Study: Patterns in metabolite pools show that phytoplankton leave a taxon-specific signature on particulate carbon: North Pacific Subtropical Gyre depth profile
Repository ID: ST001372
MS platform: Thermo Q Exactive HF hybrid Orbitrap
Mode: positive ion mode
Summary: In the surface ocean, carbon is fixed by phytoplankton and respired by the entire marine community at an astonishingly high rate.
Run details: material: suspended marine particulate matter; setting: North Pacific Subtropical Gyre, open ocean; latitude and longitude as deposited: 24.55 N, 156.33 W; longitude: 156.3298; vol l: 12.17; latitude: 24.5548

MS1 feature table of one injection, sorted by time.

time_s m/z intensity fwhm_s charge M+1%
334 145.050 5.9e4 2 - -
334 115.039 5.2e4 3 - -
334 148.106 2.7e4 4 - -
334 193.128 3.0e4 4 - -
335 521.807 1.1e5 3 2 51
335 239.162 2.6e4 4 - -
335 487.218 2.6e4 12 - -
335 339.158 5.4e4 3 1 34
335 472.770 1.8e5 4 2 53
336 296.141 8.2e4 3 - -
337 656.350 1.1e5 3 2 57
337 415.158 1.0e5 3 1 21
337 410.203 7.6e4 2 1 17
337 438.234 2.9e4 2 - -
337 342.192 6.6e4 4 1 18
338 251.128 2.6e4 3 - -
338 274.180 2.5e4 3 - -
338 619.261 3.2e4 20 1 45
339 249.095 7.5e4 2 - -
339 243.088 7.4e4 3 - -
339 216.095 4.8e4 9 - -
340 612.324 4.1e4 9 1 39
340 475.218 3.0e4 13 - -
340 111.021 2.0e5 13 - -
340 475.326 1.7e5 2 1 23
340 498.402 1.0e5 2 1 33
340 231.171 1.0e5 3 - -
340 227.176 9.7e4 2 2 29
340 459.352 8.7e4 2 1 24
340 549.255 5.3e4 9 1 22
340 315.178 4.9e4 6 - -
340 293.196 4.9e4 5 - -
340 538.287 4.3e4 11 1 27
340 277.144 3.1e4 3 - -
340 199.170 1.7e5 3 1 13
340 479.778 2.6e4 3 2 55
340 99.014 2.6e4 11 - -
341 338.218 8.4e4 3 1 15
341 484.799 2.9e4 2 - -
342 415.158 1.5e5 2 1 17
342 438.234 3.2e4 2 - -
342 556.278 2.7e4 2 - -
342 410.203 1.1e5 2 1 21
342 347.661 3.3e4 2 - -
342 393.176 2.8e4 2 - -
342 156.991 9.3e4 9 - -
342 346.186 3.8e4 3 - -
343 463.586 8.2e4 3 3 63
343 485.334 4.2e4 2 - -
343 636.324 3.0e4 19 - -
344 352.197 3.4e5 3 1 17
344 111.021 1.9e5 3 - -
344 357.152 1.9e5 3 1 16
344 380.228 5.8e4 3 1 18
344 335.170 4.4e4 3 - -
344 99.045 4.0e4 6 - -
344 386.265 2.7e4 2 - -
345 741.363 7.5e4 3 2 83
345 286.201 3.9e4 6 - -
345 496.276 2.8e4 9 - -
345 521.307 2.7e4 2 2 59
346 683.806 2.3e5 2 2 64
346 844.419 3.6e4 2 2 76
346 442.547 4.6e4 3 3 83
346 309.661 4.3e4 2 - -
346 485.202 3.0e4 26 - -
346 561.292 3.0e4 2 2 75
346 433.208 2.8e4 8 - -
347 591.266 5.8e4 18 1 30
347 216.095 5.5e4 20 - -
347 188.564 8.5e4 73 - -
347 358.270 2.9e4 3 - -
348 195.123 7.8e4 7 - -
348 113.024 4.0e4 2 - -
348 299.110 1.9e5 3 1 15
348 322.186 1.4e5 3 1 17
348 277.129 1.1e5 3 1 14
348 415.197 4.7e4 8 - -
348 157.050 4.3e4 3 - -
348 203.092 3.5e4 4 - -
348 283.137 3.3e4 3 - -
349 220.133 9.6e4 3 1 14
349 494.297 6.8e4 8 - -
349 216.096 6.4e4 14 - -
349 478.265 5.3e4 9 1 26
349 352.166 3.0e4 3 - -
349 479.179 2.0e5 2 1 23
349 205.180 5.1e4 2 - -
349 111.021 2.0e5 8 - -
350 189.055 8.0e4 4 - -
350 431.228 4.2e4 9 - -
351 163.112 4.2e4 56 - -
351 274.090 2.6e4 13 - -
351 492.281 4.7e4 7 - -
351 494.282 4.5e4 2 - -
351 429.213 2.9e4 9 - -
351 608.292 2.8e4 19 - -
351 199.133 6.3e4 3 - -
351 244.191 4.7e4 3 - -
351 221.115 4.6e4 4 - -
351 566.318 3.1e4 10 - -
352 353.160 6.8e4 4 1 22
352 181.122 6.6e4 4 - -
352 416.228 6.5e4 3 1 19
352 278.212 5.1e4 3 - -
352 207.143 4.6e4 3 - -
352 470.298 4.1e4 3 2 57
353 499.216 3.1e4 9 - -
353 501.233 2.6e4 15 - -
353 215.164 2.6e4 16 - -
354 396.166 6.4e4 5 - -
354 299.221 5.9e4 2 2 29
354 522.292 4.3e4 11 - -
354 573.255 4.2e4 20 1 45
354 494.260 3.6e4 11 - -
354 554.318 3.1e4 10 - -
355 440.192 3.9e4 4 1 30
355 714.347 1.0e5 2 1 36
355 245.175 2.7e4 4 - -
357 529.227 2.9e4 10 - -
357 552.302 8.7e4 8 1 23
357 232.097 5.9e4 4 - -
357 489.234 4.8e4 10 1 23
357 209.081 1.3e5 4 1 10
357 453.344 6.8e4 3 - -
357 185.558 3.5e4 4 - -
358 350.197 9.8e4 3 1 22
358 322.165 3.9e4 4 - -
358 156.991 1.9e5 15 - -
358 195.123 9.1e4 8 1 12
358 126.006 8.1e4 4 - -
358 111.522 4.0e4 2 - -
358 184.986 4.0e4 2 - -
358 305.139 3.6e4 4 - -
358 183.989 2.8e4 10 - -
359 542.318 2.2e5 3 1 25
359 201.150 5.5e4 73 - -
359 268.107 4.1e4 4 - -
359 295.154 3.9e4 3 - -
359 358.223 3.0e4 3 - -
359 483.757 2.5e4 2 - -
359 218.157 5.9e4 79 - -
359 371.134 3.8e4 2 - -
360 538.287 3.5e4 7 - -
361 156.991 1.6e5 2 - -
361 220.133 1.4e5 3 1 15
361 141.984 3.3e4 7 - -
361 475.218 2.8e4 9 - -
361 239.162 3.0e4 3 - -
362 199.170 1.9e5 3 1 13
362 610.344 5.5e4 10 1 40
362 352.166 2.7e4 3 - -
362 183.989 2.8e4 8 - -
363 195.123 6.2e4 4 - -
363 547.276 3.4e4 10 - -
364 141.984 4.3e4 3 - -
364 571.237 3.2e4 13 1 29
364 367.269 2.6e4 8 - -
364 531.244 6.0e4 10 1 31
364 594.313 5.5e4 10 - -
364 566.281 3.4e4 10 - -
364 99.014 2.9e4 6 - -
364 631.258 2.8e4 9 - -
364 549.255 3.5e4 10 - -
364 682.366 3.5e4 10 1 41
365 486.285 2.6e4 3 - -
365 545.260 2.8e4 10 - -
365 141.984 2.7e4 2 - -
366 111.021 3.2e5 11 - -
366 320.171 1.7e5 3 1 15
366 325.126 1.5e5 3 1 15
366 187.133 5.2e4 4 - -
366 99.045 4.5e4 3 - -
366 215.128 4.0e4 3 - -
366 477.306 1.8e5 2 2 47
366 607.297 6.6e4 10 - -
366 619.297 4.8e4 9 1 40
366 123.117 4.5e4 4 - -
366 654.334 4.1e4 10 - -
366 348.202 4.0e4 3 - -
366 608.329 3.6e4 9 - -
366 209.115 3.1e4 3 - -
366 637.308 2.8e4 8 - -
366 141.984 2.8e4 3 - -
367 642.334 3.0e4 10 - -
368 671.369 2.8e4 9 - -
368 199.988 3.8e5 2 - -
368 127.039 1.7e5 2 - -
368 195.123 1.0e5 5 - -
368 150.085 5.3e4 2 - -
369 325.660 3.3e4 2 2 38
369 99.014 2.5e4 8 - -
369 670.366 8.9e4 10 - -
369 647.290 3.8e4 10 1 36
369 605.281 3.0e4 10 - -
370 199.988 3.9e5 4 - -
370 288.217 5.8e4 3 1 17
370 625.307 3.1e4 8 - -
370 668.350 2.8e4 11 1 41
370 141.984 2.7e4 10 - -
370 349.265 2.7e4 2 - -
370 219.196 3.7e4 2 - -
371 199.170 8.7e4 4 1 14
372 144.138 5.1e4 4 - -
372 240.139 3.4e4 72 - -
372 392.192 3.5e4 2 - -
373 397.147 5.5e4 3 - -
373 236.165 6.8e4 4 1 20
373 508.276 6.4e4 9 1 24
374 188.564 7.5e4 59 - -
374 445.208 3.2e4 9 - -
375 199.988 3.6e5 7 - -
375 675.305 2.6e5 3 2 72
375 299.713 3.1e4 2 - -
376 216.096 4.7e4 39 - -
376 211.170 4.5e4 11 - -
376 600.304 2.7e4 3 - -
377 588.411 2.5e5 2 1 28
377 572.437 1.7e5 2 1 32
377 611.486 1.7e5 2 1 35
377 339.663 1.2e5 2 2 35
377 183.989 4.2e4 2 - -
377 302.691 4.0e4 2 - -
377 162.068 2.6e4 4 - -
379 361.197 3.6e4 3 - -
379 360.191 3.1e4 3 - -
380 111.021 2.3e5 8 - -
380 697.318 8.1e4 2 2 68
381 703.318 2.9e4 15 - -
381 156.991 1.2e5 8 - -
381 198.149 1.2e5 3 1 12
382 296.141 1.0e5 2 - -
382 624.360 8.1e4 9 1 34
382 652.318 5.5e4 2 2 72
382 561.292 5.1e4 9 1 31
382 563.271 3.6e4 11 - -
382 601.284 2.9e4 9 - -
382 579.302 2.8e4 10 - -
382 183.989 3.1e4 5 - -
382 721.329 2.9e4 19 - -
382 596.329 2.8e4 10 - -
383 99.014 2.5e4 2 - -
383 199.988 3.5e5 6 1 5
383 330.685 1.3e5 2 2 33
383 473.239 3.0e4 8 - -
384 180.073 8.3e4 18 - -
384 622.344 6.3e4 8 1 31
384 536.308 5.3e4 8 1 34
384 559.276 4.8e4 9 1 29
384 364.197 6.1e4 3 - -
384 369.152 5.4e4 2 - -
384 545.260 3.1e4 11 - -
385 163.148 2.5e4 4 - -
385 195.123 8.3e4 21 - -
386 111.021 2.2e5 5 - -
386 216.160 1.2e5 4 1 12
386 170.118 3.0e4 4 - -
387 505.770 1.2e5 3 2 49
387 219.196 5.9e4 2 - -
388 177.091 2.6e4 4 - -
389 199.988 3.3e5 2 - -
389 203.122 3.0e4 4 - -
389 419.680 4.3e4 3 2 44
389 749.360 2.6e4 10 1 45
390 153.128 4.2e4 4 - -
391 291.217 6.8e4 6 1 17
391 313.199 5.0e4 6 1 20
391 755.371 2.6e4 8 - -
391 800.429 2.6e4 10 - -
391 141.984 2.8e4 4 - -
392 569.281 2.6e5 3 1 26
392 111.021 2.2e5 3 - -
392 614.339 1.1e5 3 1 30
392 304.118 3.7e4 3 - -
392 737.360 3.6e4 9 - -
393 363.181 3.1e4 3 - -
393 661.308 3.1e4 9 1 34
393 679.318 2.8e4 10 - -
394 726.428 1.2e5 3 2 80
394 199.988 3.5e5 12 1 5
394 111.021 2.1e5 5 - -
394 141.047 5.3e4 3 - -
394 216.096 4.4e4 14 - -
394 183.989 3.9e4 4 - -
395 156.991 1.2e5 5 - -
395 211.170 6.9e4 3 - -
396 156.991 9.8e4 2 - -
396 356.255 4.0e4 2 - -
396 412.305 4.2e4 2 2 47
396 219.143 3.4e4 3 - -
397 183.989 2.9e4 3 - -
397 329.244 3.5e4 2 - -
398 213.185 6.1e4 3 - -
399 408.223 3.3e4 3 - -
399 343.212 1.1e5 3 1 18
399 183.989 3.3e4 4 - -
400 200.165 1.4e5 7 1 13
400 556.297 7.1e4 2 1 28
400 561.253 5.9e4 2 1 26
400 173.165 3.9e4 3 - -
401 701.495 1.3e5 2 1 35
401 685.521 1.1e5 2 1 36
401 359.233 1.0e5 2 2 37
401 724.571 9.8e4 3 1 45
401 280.158 2.6e4 2 - -
401 222.147 3.4e4 6 - -
401 157.159 1.9e5 3 1 10
401 205.086 5.2e4 3 - -
402 175.169 2.3e5 3 1 11
402 97.102 4.6e4 2 - -
403 288.217 1.8e5 3 1 18
404 416.265 6.1e4 3 1 21
404 353.196 4.9e4 3 1 25
404 754.423 4.2e4 9 1 44
404 307.191 4.1e4 3 - -
404 388.233 3.9e4 3 - -
404 393.189 2.8e4 3 - -
404 335.186 3.7e4 3 - -
405 127.039 3.4e5 2 - -
405 199.988 3.1e5 6 1 5
405 111.044 1.7e5 2 - -
405 141.047 1.5e5 2 1 11
405 110.060 9.0e4 2 - -
405 130.087 6.8e4 2 - -
405 96.045 6.5e4 2 - -
405 112.076 4.4e4 2 - -
405 98.061 4.4e4 2 - -
405 209.202 4.1e4 48 - -
405 216.095 4.0e4 25 - -
405 691.355 3.5e4 8 - -
405 441.344 3.3e4 2 - -
405 183.989 2.9e4 6 - -
406 693.334 3.2e4 11 - -
406 91.030 3.1e4 54 - -
406 156.991 9.4e4 6 - -
406 153.128 3.7e4 5 - -
406 675.323 2.6e4 12 1 36
407 447.293 3.0e4 8 - -
407 245.211 2.6e4 7 - -
408 442.338 6.8e4 9 - -
409 425.311 3.9e4 9 - -
409 349.165 3.9e4 3 - -
409 666.371 3.5e4 8 - -
409 363.181 4.9e4 4 1 26
409 307.118 2.8e5 3 1 15
409 291.159 7.4e4 3 1 29
410 216.096 4.3e4 29 - -
410 183.989 3.8e4 2 - -
410 136.062 3.9e5 2 - -
410 127.039 3.4e5 2 - -
410 199.988 3.1e5 8 1 5
410 249.206 1.7e5 4 1 13
410 195.123 1.3e5 8 - -
410 141.047 1.2e5 2 1 10
410 181.102 9.1e4 2 - -
410 111.044 8.9e4 2 - -
410 130.087 6.4e4 2 - -
410 99.045 6.2e4 2 - -
410 113.024 4.8e4 2 - -
410 96.045 4.6e4 2 - -
410 110.060 4.6e4 2 - -
410 126.055 4.2e4 1 - -
410 150.085 3.7e4 2 - -
410 183.140 2.7e4 6 - -
411 327.181 4.7e4 3 - -
412 156.991 1.1e5 5 - -
412 271.188 1.8e5 4 1 15
412 294.264 5.3e4 4 - -
412 183.989 2.8e4 6 - -
412 141.984 2.6e4 8 - -
413 135.096 3.5e4 3 - -
413 302.212 1.3e5 3 - -
413 134.090 8.3e4 2 - -
413 245.186 6.5e4 3 - -
413 412.797 3.4e4 2 2 45
414 133.084 8.7e4 3 - -
414 301.179 3.2e4 3 - -
415 195.123 8.3e4 4 - -
415 270.218 5.0e4 2 - -
415 227.212 4.2e4 2 - -
415 342.228 3.2e4 3 - -
416 194.154 3.0e4 6 - -
417 261.110 1.4e5 4 - -
417 163.076 1.1e5 4 1 11
417 318.264 8.0e4 3 1 22
417 387.144 3.1e4 4 - -
417 199.988 3.2e5 5 - -
417 227.128 3.4e4 3 - -
417 156.991 9.7e4 2 - -
417 195.123 8.4e4 2 - -
417 792.597 5.6e4 3 1 46
417 415.776 2.7e4 2 2 47
419 141.984 5.5e4 3 - -
420 148.106 7.8e4 2 1 12
421 225.044 7.4e4 3 - -
421 363.181 3.0e4 5 - -
421 241.104 3.3e5 3 1 11
421 192.138 1.2e5 3 1 13
421 148.106 1.0e5 2 1 9
421 147.100 6.1e4 3 - -
